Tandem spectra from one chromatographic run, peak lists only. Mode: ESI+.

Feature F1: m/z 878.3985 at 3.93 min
-----
308.1245 : 999
309.1266 : 225
326.1350 : 86
593.2617 : 229
594.2640 : 91
-----

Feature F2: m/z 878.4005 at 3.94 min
-----
308.1246 : 999
309.1280 : 241
326.1359 : 67
593.2614 : 276
594.2647 : 86
873.2271 : 50
-----

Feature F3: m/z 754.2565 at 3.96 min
-----
132.9879 : 110
136.0510 : 146
230.9742 : 113
271.1472 : 91
272.1142 : 64
286.1339 : 225
299.0776 : 107
299.1368 : 253
340.2059 : 97
398.8963 : 70
450.1114 : 146
468.1285 : 73
469.1176 : 128
498.7888 : 79
511.8483 : 58
534.8643 : 76
539.7293 : 64
541.1986 : 73
553.3073 : 64
569.2579 : 76
576.8053 : 110
578.7466 : 100
584.1979 : 131
584.2575 : 999
585.2767 : 332
620.3156 : 85
627.0253 : 113
632.9208 : 116
634.8362 : 73
650.9888 : 67
659.4720 : 104
694.7173 : 88
711.5662 : 73
736.2394 : 82
737.3700 : 70
751.2170 : 70
-----

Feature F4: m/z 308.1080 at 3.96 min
-----
80.9480 : 999
98.9847 : 697
160.9202 : 603
167.0656 : 811
186.9213 : 716
260.9656 : 339
273.1851 : 735
280.9205 : 603
-----

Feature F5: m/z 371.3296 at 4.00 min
-----
147.1142 : 75
171.0272 : 54
181.1205 : 59
190.8467 : 90
195.9566 : 80
199.0268 : 78
203.0545 : 111
205.9798 : 90
241.1536 : 90
246.9034 : 59
254.9018 : 85
266.8840 : 49
266.9280 : 61
267.0810 : 47
268.2615 : 999
269.2703 : 144
272.2494 : 49
283.2050 : 113
284.9397 : 64
303.7822 : 66
309.0042 : 92
309.1307 : 97
313.0445 : 90
319.2551 : 90
325.2068 : 68
330.7625 : 54
340.0342 : 94
341.3712 : 61
347.1728 : 68
352.8642 : 52
353.1427 : 49
356.1017 : 73
360.0052 : 85
369.0341 : 49
369.2047 : 125
369.2941 : 80
-----

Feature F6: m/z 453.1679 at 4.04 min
-----
167.0436 : 85
174.9948 : 64
177.0380 : 43
202.9437 : 66
212.9449 : 64
245.0113 : 78
253.1061 : 43
273.2214 : 75
287.2713 : 57
294.7987 : 53
311.2524 : 133
312.2673 : 91
316.1412 : 55
339.8062 : 57
343.0989 : 107
364.8338 : 69
371.0134 : 66
393.1386 : 78
399.2822 : 46
410.9535 : 41
414.9869 : 78
416.3090 : 73
418.1809 : 39
453.1671 : 999
-----

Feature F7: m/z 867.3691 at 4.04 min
-----
237.0097 : 52
275.0341 : 47
320.1806 : 124
451.2548 : 62
453.0572 : 72
453.1186 : 132
453.1678 : 999
454.1675 : 235
455.1755 : 155
456.4542 : 67
472.0385 : 93
510.7510 : 49
529.2803 : 83
533.0431 : 91
588.8231 : 54
613.0620 : 72
629.0284 : 57
638.6625 : 72
642.2057 : 65
647.2582 : 54
664.1777 : 67
690.0797 : 65
690.8856 : 88
704.5578 : 60
707.1274 : 78
710.6981 : 44
710.9914 : 75
723.0414 : 98
743.6785 : 70
750.0790 : 49
762.8988 : 91
763.2100 : 47
767.7903 : 49
776.0306 : 67
807.8336 : 49
863.8793 : 83
-----

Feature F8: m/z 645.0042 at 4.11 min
-----
169.0924 : 197
193.1385 : 173
219.0568 : 234
245.0334 : 204
294.8834 : 191
310.0651 : 179
311.0009 : 321
363.1874 : 179
363.3238 : 130
405.2184 : 191
420.8991 : 160
429.2443 : 185
438.1757 : 99
460.5326 : 222
485.1923 : 105
525.9080 : 173
559.3172 : 160
570.1740 : 154
578.7871 : 123
583.0137 : 407
584.2328 : 154
585.0617 : 191
598.7830 : 179
615.0930 : 142
623.9011 : 173
645.0134 : 999
-----

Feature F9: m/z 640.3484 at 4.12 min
-----
86.0581 : 180
152.0668 : 350
154.1541 : 170
188.0900 : 135
206.1037 : 175
216.0571 : 160
249.1807 : 160
262.9196 : 140
268.0547 : 175
337.2714 : 999
410.7049 : 155
437.2613 : 175
460.2771 : 150
478.0661 : 140
478.3033 : 784
479.2978 : 290
493.0087 : 145
497.1568 : 140
508.9007 : 165
520.3109 : 415
521.3067 : 210
526.8301 : 155
532.4058 : 170
544.2637 : 160
556.2963 : 435
559.0189 : 245
562.2913 : 195
578.9276 : 155
586.3235 : 225
587.3193 : 155
604.3198 : 385
605.3332 : 260
621.0774 : 220
622.3391 : 480
623.3563 : 240
637.4540 : 155
-----

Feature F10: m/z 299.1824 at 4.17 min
-----
183.9626 : 84
198.1164 : 42
216.9373 : 82
230.2473 : 57
235.1597 : 86
238.1837 : 62
239.1073 : 64
241.1284 : 71
253.1322 : 57
257.1313 : 42
268.9433 : 60
271.1307 : 49
275.8408 : 71
282.2772 : 139
299.1802 : 999
-----

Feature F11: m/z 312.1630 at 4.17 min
-----
80.9468 : 41
81.0698 : 41
84.0746 : 51
112.0752 : 236
131.0481 : 55
141.0669 : 142
159.0413 : 55
161.0563 : 48
162.0579 : 57
164.0979 : 106
169.0648 : 296
181.0751 : 69
185.0535 : 60
192.9192 : 60
197.0604 : 181
199.0723 : 66
200.0714 : 59
227.0321 : 67
227.0712 : 999
228.0728 : 142
229.0801 : 75
277.2103 : 55
301.0519 : 46
307.1499 : 53
312.1598 : 634
-----

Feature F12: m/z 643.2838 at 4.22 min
-----
109.9701 : 767
145.9959 : 500
148.9858 : 410
165.0502 : 428
283.0154 : 642
284.0214 : 607
286.9960 : 410
333.2033 : 410
334.1365 : 517
334.3236 : 678
335.1483 : 999
335.2710 : 660
337.0915 : 535
402.2749 : 571
460.2832 : 607
462.1979 : 464
462.7857 : 464
463.1910 : 642
465.2303 : 464
478.2786 : 500
481.2266 : 428
484.7422 : 767
498.9880 : 678
515.1993 : 785
523.1727 : 696
523.2667 : 678
525.1803 : 589
538.9355 : 981
543.0018 : 571
545.5438 : 696
548.9095 : 589
571.2071 : 428
584.0900 : 500
621.9357 : 464
641.2797 : 464
641.3435 : 517
-----

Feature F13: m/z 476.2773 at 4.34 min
-----
149.1008 : 171
194.9951 : 77
196.0247 : 60
230.8921 : 71
237.1126 : 97
253.9510 : 71
304.3545 : 63
313.2745 : 142
358.8476 : 159
376.8456 : 68
377.0644 : 71
386.2115 : 65
403.2546 : 57
405.1934 : 65
407.8596 : 54
407.9842 : 114
415.2184 : 179
425.3345 : 100
433.2310 : 882
434.2350 : 322
435.2196 : 91
440.7678 : 65
459.1356 : 142
460.2965 : 48
476.2733 : 999
-----

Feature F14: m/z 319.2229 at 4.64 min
-----
214.9840 : 78
258.1748 : 110
258.9623 : 67
296.6831 : 98
297.0823 : 52
317.2044 : 55
319.2239 : 999
-----

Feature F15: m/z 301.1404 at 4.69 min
-----
80.9472 : 54
81.0638 : 62
129.0872 : 127
163.1523 : 137
185.1539 : 66
203.0905 : 64
218.1967 : 70
238.1716 : 77
239.1306 : 36
240.0782 : 38
247.2355 : 66
257.1479 : 72
260.0247 : 64
265.2514 : 85
266.2571 : 46
282.1827 : 50
299.1856 : 105
301.1416 : 999
-----

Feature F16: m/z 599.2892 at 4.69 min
-----
136.0461 : 88
211.1329 : 112
239.1147 : 158
275.2046 : 51
283.2627 : 54
308.7501 : 59
313.1244 : 70
313.1546 : 999
313.1885 : 78
314.1540 : 187
314.1875 : 64
317.0629 : 102
341.3052 : 324
342.2976 : 43
345.2344 : 102
356.2140 : 102
386.7154 : 56
401.9668 : 75
438.8625 : 56
451.2014 : 78
476.7897 : 67
476.9706 : 43
477.1874 : 56
503.2221 : 78
512.0680 : 86
517.3612 : 145
523.2081 : 80
579.3090 : 48
583.3189 : 43
596.3208 : 112
596.4110 : 70
597.2865 : 78
599.2875 : 75
-----

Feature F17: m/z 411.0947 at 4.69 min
-----
136.0407 : 61
177.0906 : 61
226.9447 : 85
237.2019 : 58
284.9112 : 82
296.0129 : 48
340.1961 : 90
349.2412 : 79
391.2867 : 82
393.2339 : 74
393.2881 : 48
409.2413 : 58
411.0919 : 999
-----

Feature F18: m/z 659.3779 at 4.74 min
-----
90.9796 : 84
137.0077 : 52
152.0631 : 69
194.9350 : 44
199.0253 : 121
267.1178 : 81
268.8671 : 128
288.9192 : 47
296.8640 : 57
321.1192 : 74
321.2365 : 74
338.9104 : 54
339.2351 : 54
365.6874 : 42
483.3457 : 567
484.3071 : 109
484.3454 : 190
485.2288 : 44
485.3630 : 74
486.3412 : 52
492.1700 : 47
498.8211 : 57
501.1419 : 74
506.2224 : 91
524.9005 : 106
528.7360 : 76
544.4672 : 86
545.5899 : 59
574.9289 : 72
581.1422 : 52
583.7711 : 62
600.9510 : 69
640.4554 : 59
659.3781 : 999
-----

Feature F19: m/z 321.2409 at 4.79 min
-----
83.0216 : 87
137.9604 : 64
138.9031 : 64
158.9688 : 69
202.0864 : 87
248.2388 : 66
260.8899 : 61
263.9531 : 48
311.7731 : 90
318.1397 : 69
319.2347 : 156
321.2383 : 999
-----

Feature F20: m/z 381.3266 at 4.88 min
-----
107.0852 : 70
120.0077 : 95
135.9639 : 38
205.1877 : 92
217.8759 : 70
294.0244 : 63
315.1899 : 56
317.2063 : 59
321.2492 : 81
322.2476 : 52
337.9326 : 61
343.2165 : 59
344.2335 : 97
347.2821 : 88
357.2236 : 45
359.2281 : 50
363.3157 : 108
374.2264 : 56
379.1672 : 43
381.3284 : 999
-----

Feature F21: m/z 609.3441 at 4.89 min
-----
101.0677 : 71
164.9185 : 37
200.9483 : 64
213.0143 : 48
258.8210 : 76
277.2104 : 50
303.2163 : 41
315.1889 : 66
321.2109 : 60
357.2398 : 64
382.0081 : 37
394.2126 : 69
410.9579 : 53
411.3645 : 62
417.2521 : 87
420.2282 : 69
425.2555 : 57
437.3325 : 71
442.0569 : 69
442.9117 : 55
443.2183 : 105
454.7254 : 41
517.3901 : 57
519.1973 : 62
522.0640 : 66
540.7929 : 55
546.2943 : 60
567.2076 : 71
573.0742 : 41
575.3229 : 55
591.4379 : 44
595.5465 : 41
607.2037 : 41
607.3571 : 39
607.4568 : 46
609.3411 : 999
-----

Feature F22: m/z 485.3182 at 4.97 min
-----
142.1316 : 263
175.9617 : 173
218.9189 : 345
245.2268 : 200
263.2340 : 545
279.2249 : 218
295.0988 : 263
295.2205 : 245
298.2429 : 227
303.9099 : 227
325.0482 : 254
343.2191 : 318
349.2148 : 154
367.2498 : 263
392.3523 : 164
398.2087 : 209
403.3579 : 164
411.3462 : 363
413.3365 : 245
417.9412 : 281
421.3631 : 309
426.2977 : 245
431.3452 : 236
435.3401 : 327
441.3596 : 227
450.3492 : 390
451.2722 : 254
463.1900 : 291
464.0241 : 145
467.3789 : 154
469.3069 : 291
477.5164 : 227
480.2073 : 182
483.3110 : 145
485.3214 : 999
-----

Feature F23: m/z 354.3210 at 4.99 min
-----
77.0064 : 102
85.1001 : 72
90.9755 : 60
95.0140 : 161
113.0763 : 117
114.0767 : 111
117.0716 : 87
130.0755 : 102
131.0859 : 138
141.1101 : 78
145.1037 : 197
147.0815 : 84
163.1054 : 75
177.0102 : 108
187.9959 : 90
226.9605 : 114
236.0926 : 87
279.2639 : 75
298.0966 : 117
313.2935 : 625
314.2991 : 54
321.2837 : 81
325.7465 : 90
331.3048 : 999
332.2318 : 69
333.0391 : 90
333.3077 : 102
350.3030 : 102
354.3222 : 479
-----

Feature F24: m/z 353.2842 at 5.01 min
-----
75.0277 : 52
77.0056 : 106
85.0972 : 150
93.0368 : 91
109.1009 : 101
113.0765 : 49
117.0743 : 114
126.0831 : 88
132.0886 : 96
133.0850 : 73
135.0862 : 80
137.1294 : 54
145.1031 : 80
147.0802 : 65
179.0662 : 62
233.1945 : 73
238.9495 : 67
245.2336 : 109
250.8868 : 57
251.2689 : 54
275.2392 : 93
295.2863 : 70
310.3435 : 75
311.2787 : 57
312.1216 : 47
313.2899 : 381
315.2930 : 80
331.2555 : 88
331.3029 : 999
332.3059 : 54
333.3167 : 62
349.3093 : 166
350.0888 : 52
353.2859 : 335
-----

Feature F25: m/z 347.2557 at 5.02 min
-----
114.9693 : 74
157.0043 : 67
162.0082 : 88
163.1131 : 53
182.8955 : 95
207.0230 : 79
214.8813 : 92
235.0610 : 58
239.1056 : 55
302.0222 : 51
345.2431 : 58
347.2578 : 999
-----

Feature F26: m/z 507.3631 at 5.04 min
-----
180.9186 : 63
253.9476 : 57
256.8109 : 81
264.9313 : 99
280.2343 : 54
300.9740 : 48
314.8542 : 99
315.2303 : 69
319.1522 : 54
326.7286 : 114
329.2478 : 48
339.2504 : 193
341.3083 : 102
355.2891 : 99
363.2619 : 48
377.2627 : 81
381.1501 : 69
389.3091 : 87
403.2174 : 81
444.3471 : 57
455.3511 : 78
473.2538 : 78
475.3867 : 90
479.2144 : 105
489.3487 : 66
493.2939 : 87
505.3429 : 262
505.3768 : 105
507.3676 : 999
-----

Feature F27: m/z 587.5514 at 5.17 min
-----
123.1182 : 70
197.0497 : 72
252.0945 : 47
252.1787 : 66
253.2156 : 49
255.1137 : 68
256.8262 : 62
289.1985 : 52
293.1246 : 50
294.0606 : 39
299.1318 : 126
305.2332 : 49
312.1767 : 80
325.2832 : 62
365.1985 : 64
368.8210 : 62
374.2341 : 60
423.9768 : 60
430.8983 : 60
457.8719 : 50
473.2336 : 66
473.3979 : 41
475.2644 : 56
476.3694 : 66
478.1869 : 85
499.3324 : 43
512.4278 : 56
521.0471 : 45
525.4354 : 45
544.7020 : 62
549.3035 : 64
570.2499 : 76
585.3723 : 66
585.5422 : 74
586.0479 : 116
587.5472 : 999
-----

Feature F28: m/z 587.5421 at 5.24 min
-----
189.1153 : 80
254.8260 : 57
279.2373 : 72
281.2498 : 57
291.0676 : 44
300.1334 : 70
307.1167 : 51
309.1449 : 54
336.0592 : 72
343.2172 : 82
345.2320 : 46
346.1416 : 77
351.1235 : 77
427.2830 : 82
514.3518 : 49
515.2570 : 62
525.3533 : 49
526.3263 : 88
527.3449 : 72
531.3150 : 149
550.0762 : 100
552.4529 : 54
555.3646 : 70
569.3454 : 46
583.2591 : 82
585.4122 : 93
585.5024 : 44
585.5416 : 88
585.7494 : 116
587.5477 : 999
-----

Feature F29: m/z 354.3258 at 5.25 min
-----
75.0271 : 120
77.0098 : 148
78.0068 : 130
85.0475 : 192
99.0600 : 206
103.0566 : 165
109.1070 : 79
111.1137 : 134
113.0765 : 117
117.0755 : 233
127.0932 : 168
129.0714 : 223
131.0917 : 86
133.0675 : 100
142.9305 : 117
146.1049 : 96
147.0711 : 100
149.0946 : 82
160.1216 : 93
161.0953 : 89
163.1137 : 120
189.1315 : 86
191.7795 : 82
225.8777 : 82
253.2034 : 117
295.2900 : 130
296.2817 : 69
313.2914 : 281
314.2967 : 127
315.2985 : 79
325.3318 : 82
331.3038 : 999
332.3104 : 398
333.2966 : 79
350.3357 : 82
-----

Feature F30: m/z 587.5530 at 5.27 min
-----
82.9443 : 61
83.0872 : 79
153.1216 : 77
177.1278 : 56
186.9792 : 58
198.8598 : 58
233.0002 : 51
249.1873 : 65
277.2147 : 72
299.1385 : 135
303.1628 : 56
334.2017 : 79
346.7883 : 72
347.1906 : 77
371.2302 : 100
436.3154 : 63
462.1926 : 49
467.1326 : 49
471.3486 : 70
484.2763 : 61
491.4002 : 51
512.5093 : 79
531.0750 : 49
544.9797 : 75
545.9692 : 86
547.3082 : 51
547.9885 : 51
549.3119 : 91
553.4262 : 61
557.0883 : 54
584.3832 : 103
585.2396 : 61
585.3046 : 86
585.3903 : 54
585.4337 : 138
587.5492 : 999
-----

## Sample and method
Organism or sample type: Homo sapiens
Acquired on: maXis
Data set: DrugMetabolism
Tags: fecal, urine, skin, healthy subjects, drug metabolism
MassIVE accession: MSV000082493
